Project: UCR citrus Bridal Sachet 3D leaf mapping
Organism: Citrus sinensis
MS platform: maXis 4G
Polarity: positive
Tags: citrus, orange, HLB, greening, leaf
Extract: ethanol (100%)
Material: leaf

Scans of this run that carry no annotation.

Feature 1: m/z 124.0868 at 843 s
123.055, 4 | 123.091, 18 | 123.928, 2 | 123.964, 19 | 124.037, 8 | 124.087, 100

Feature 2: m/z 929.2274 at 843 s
168.045, 6 | 209.025, 5 | 223.075, 8 | 225.040, 4 | 226.038, 5 | 266.015, 5 | 267.999, 4 | 281.046, 8 | 285.006, 6 | 286.010, 4 | 297.066, 4 | 299.076, 6 | 300.066, 5 | 301.067, 4 | 303.019, 5 | 317.877, 4 | 341.018, 7 | 355.062, 10 | 355.095, 6 | 356.088, 6 | 359.026, 6 | 371.098, 13 | 372.100, 12 | 373.120, 4 | 380.894, 4 | 430.097, 14 | 446.124, 9 | 447.114, 7 | 520.140, 4 | 521.140, 4 | 617.129, 5 | 697.572, 4 | 726.679, 4 | 849.591, 4 | 925.296, 4 | 929.223, 100

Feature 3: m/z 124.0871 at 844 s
84.047, 1 | 124.087, 100

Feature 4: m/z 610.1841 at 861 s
216.002, 6 | 221.083, 11 | 225.043, 5 | 239.006, 5 | 239.095, 29 | 240.095, 5 | 263.978, 5 | 274.878, 5 | 281.051, 8 | 285.015, 24 | 292.988, 4 | 299.052, 11 | 300.061, 5 | 301.063, 5 | 320.775, 4 | 327.985, 5 | 336.805, 7 | 355.068, 61 | 356.067, 27 | 357.071, 6 | 358.064, 5 | 359.032, 4 | 374.081, 11 | 397.194, 4 | 400.982, 5 | 415.035, 9 | 419.993, 8 | 435.780, 4 | 472.230, 6 | 500.900, 5 | 520.951, 8 | 559.520, 8 | 560.546, 4 | 577.098, 7 | 578.143, 4 | 610.185, 100

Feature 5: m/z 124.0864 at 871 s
122.974, 1 | 123.050, 1 | 123.089, 10 | 123.965, 22 | 124.007, 1 | 124.036, 2 | 124.086, 100

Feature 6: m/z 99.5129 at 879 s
74.939, 7 | 82.065, 7 | 88.006, 28 | 92.950, 11 | 97.011, 100 | 98.008, 23

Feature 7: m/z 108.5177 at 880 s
89.933, 6 | 96.011, 19 | 97.013, 10 | 98.014, 100 | 106.019, 9 | 107.004, 8 | 107.017, 7

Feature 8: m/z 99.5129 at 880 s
74.941, 7 | 79.000, 5 | 87.009, 6 | 88.006, 37 | 89.003, 14 | 89.949, 3 | 92.026, 5 | 92.948, 3 | 97.010, 100 | 97.943, 3 | 98.007, 28

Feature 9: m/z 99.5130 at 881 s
78.999, 7 | 83.989, 5 | 87.004, 21 | 88.006, 35 | 89.005, 12 | 97.011, 100 | 98.008, 18

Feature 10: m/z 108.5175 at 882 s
86.007, 11 | 87.006, 100 | 90.948, 10 | 95.009, 4 | 96.008, 30 | 98.010, 11 | 98.950, 6 | 99.952, 9 | 103.950, 8

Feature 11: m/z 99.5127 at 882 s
78.001, 6 | 87.006, 45 | 88.004, 27 | 88.948, 5 | 88.978, 10 | 89.001, 10 | 90.011, 7 | 92.948, 6 | 94.943, 4 | 96.011, 47 | 97.011, 100 | 98.007, 15

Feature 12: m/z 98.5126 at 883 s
74.937, 7 | 78.001, 11 | 78.966, 5 | 87.005, 100 | 88.005, 12 | 88.024, 13 | 90.013, 7 | 90.949, 5 | 95.013, 8 | 96.010, 73 | 97.009, 20

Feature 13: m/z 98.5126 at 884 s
78.000, 4 | 87.006, 100 | 88.004, 3 | 90.950, 5 | 94.992, 6 | 95.011, 9 | 96.010, 53 | 97.009, 11

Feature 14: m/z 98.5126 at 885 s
77.999, 7 | 86.004, 11 | 86.081, 5 | 86.879, 4 | 86.955, 4 | 87.004, 100 | 87.093, 4 | 87.971, 3 | 88.026, 6 | 89.965, 4 | 95.013, 5 | 95.974, 4 | 96.010, 81 | 97.009, 17

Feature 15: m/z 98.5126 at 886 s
78.001, 5 | 86.007, 11 | 86.874, 5 | 87.004, 100 | 88.001, 6 | 88.022, 5 | 90.951, 4 | 92.952, 2 | 95.013, 5 | 96.010, 72 | 97.008, 8

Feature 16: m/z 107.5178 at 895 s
86.009, 69 | 87.004, 41 | 88.934, 25 | 96.012, 47 | 97.031, 46 | 97.081, 28 | 98.021, 44 | 105.016, 100

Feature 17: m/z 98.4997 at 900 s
78.001, 20 | 81.937, 6 | 82.998, 12 | 87.005, 100 | 89.939, 7 | 90.947, 17 | 90.991, 7 | 96.011, 48

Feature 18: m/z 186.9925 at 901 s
84.963, 13 | 86.951, 9 | 89.941, 11 | 90.948, 23 | 100.932, 10 | 105.934, 35 | 107.949, 14 | 114.932, 10 | 115.969, 14 | 117.937, 18 | 118.948, 16 | 119.972, 9 | 121.966, 12 | 123.947, 20 | 125.994, 11 | 128.951, 39 | 130.941, 12 | 132.949, 12 | 135.947, 25 | 136.954, 29 | 144.967, 9 | 145.911, 10 | 145.931, 33 | 146.957, 17 | 148.965, 11 | 150.954, 11 | 150.981, 12 | 153.957, 10 | 159.962, 14 | 161.966, 13 | 163.020, 13 | 163.940, 64 | 169.938, 9 | 179.960, 22 | 180.891, 10 | 181.949, 100

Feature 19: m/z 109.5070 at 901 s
78.001, 8 | 86.009, 9 | 87.005, 100 | 88.007, 4 | 89.950, 2 | 90.948, 8 | 96.011, 44 | 97.011, 15 | 97.053, 3 | 98.011, 3 | 98.947, 4 | 99.950, 14 | 100.947, 3 | 101.948, 2 | 103.996, 2 | 105.017, 6 | 106.016, 3

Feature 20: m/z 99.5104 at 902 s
81.941, 4 | 86.010, 13 | 87.006, 100 | 90.948, 42 | 96.011, 45
